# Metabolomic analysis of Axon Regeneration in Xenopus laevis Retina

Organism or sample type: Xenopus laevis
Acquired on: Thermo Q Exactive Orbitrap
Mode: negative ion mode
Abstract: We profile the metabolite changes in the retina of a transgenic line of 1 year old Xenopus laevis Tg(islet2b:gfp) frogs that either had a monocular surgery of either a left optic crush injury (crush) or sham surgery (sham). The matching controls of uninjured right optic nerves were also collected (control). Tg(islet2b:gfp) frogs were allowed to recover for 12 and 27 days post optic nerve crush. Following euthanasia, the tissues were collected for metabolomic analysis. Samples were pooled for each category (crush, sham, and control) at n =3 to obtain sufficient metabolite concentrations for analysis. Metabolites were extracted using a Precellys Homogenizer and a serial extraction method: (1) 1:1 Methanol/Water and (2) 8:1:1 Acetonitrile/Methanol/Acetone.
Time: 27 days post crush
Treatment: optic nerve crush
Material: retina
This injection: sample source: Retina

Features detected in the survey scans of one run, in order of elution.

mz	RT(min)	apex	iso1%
129.9749	0.55	3.1e4	-
314.1127	0.55	3.1e4	-
182.8962	0.55	3.1e4	-
439.6847	0.55	3.1e4	-
316.9483	0.55	3.0e4	-
259.8165	0.55	3.0e4	-
219.0905	0.55	2.9e4	-
294.9823	0.55	2.8e4	-
264.1357	0.55	2.8e4	-
172.0807	0.55	2.7e4	-
226.8013	0.55	2.5e4	-
311.1689	0.55	2.4e4	-
191.8546	0.55	2.2e4	-
443.6790	0.55	2.2e4	-
277.1310	0.55	2.2e4	-
419.2208	0.55	2.1e4	-
423.2076	0.55	2.0e4	-
352.0731	0.55	1.9e4	-
82.9529	0.55	1.9e4	-
258.0470	0.55	1.8e4	-
172.0264	0.55	1.8e4	-
98.9056	0.55	1.7e4	-
263.1153	0.55	1.7e4	-
116.9275	0.55	1.7e4	-
368.0841	0.55	1.6e4	-
172.0955	0.55	1.6e4	-
238.0931	0.55	1.5e4	-
185.8652	0.55	1.5e4	-
180.8130	0.55	1.4e4	-
264.9348	0.55	1.4e4	-
146.9651	0.55	1.4e4	-
445.6756	0.55	1.4e4	-
172.1174	0.55	1.4e4	-
121.9120	0.55	1.3e4	-
498.2800	0.55	1.3e4	45
241.7579	0.55	1.3e4	-
432.0967	0.55	1.3e4	-
318.0874	0.55	1.3e4	-
165.9022	0.55	1.3e4	-
308.1715	0.55	1.3e4	-
287.0783	0.55	1.3e4	-
117.0182	0.55	1.3e4	-
387.2309	0.55	1.2e4	-
258.9162	0.55	1.2e4	-
309.0667	0.55	1.2e4	-
238.8583	0.55	1.2e4	-
332.9224	0.55	1.2e4	-
484.2643	0.55	1.2e4	-
405.2048	0.55	1.2e4	-
179.9022	0.55	1.1e4	-
208.0591	0.55	1.1e4	-
512.2958	0.55	1.1e4	-
128.9319	0.55	1.0e4	-
131.0353	0.55	1.0e4	-
265.1481	0.55	1.0e4	-
236.0808	0.55	9.5e3	-
87.7032	0.55	9.3e3	-
436.0720	0.55	9.2e3	-
140.0044	0.55	9.1e3	-
183.9197	0.55	8.9e3	-
138.0187	0.55	8.9e3	-
223.0022	0.55	8.7e3	-
87.7014	0.55	8.6e3	-
87.6994	0.55	8.6e3	-
254.0124	0.55	7.7e3	-
231.8181	0.55	7.7e3	-
161.8644	0.55	7.6e3	-
182.8738	0.55	7.6e3	-
144.0558	0.55	7.4e3	-
167.9003	0.55	7.3e3	-
468.0777	0.55	7.3e3	-
300.0315	0.55	7.3e3	-
183.8477	0.55	7.2e3	-
107.9551	0.55	7.2e3	-
177.8441	0.55	7.1e3	-
298.9432	0.57	4.2e4	-
259.0012	0.57	2.4e4	-
194.9881	0.59	5.1e4	-
162.9816	0.61	1.2e5	-
168.9886	0.61	7.2e4	-
344.9792	0.61	3.7e4	-
262.9761	0.61	2.0e4	-
312.9730	0.61	1.7e4	-
362.9699	0.61	1.2e4	-
208.9874	0.61	1.1e4	-
209.0038	0.61	8.0e3	-
172.1096	0.61	8.0e3	-
210.9002	0.61	7.0e3	-
305.9636	0.67	1.1e5	-
180.9726	0.67	1.1e5	-
105.9593	0.67	1.0e5	-
231.0710	0.67	9.4e4	-
190.9280	0.67	9.4e4	-
158.8460	0.67	9.0e4	-
307.9610	0.67	9.0e4	-
174.0941	0.67	8.3e4	-
189.8576	0.67	8.1e4	-
135.9701	0.67	7.8e4	-
138.0046	0.67	7.6e4	-
172.0912	0.67	7.1e4	22
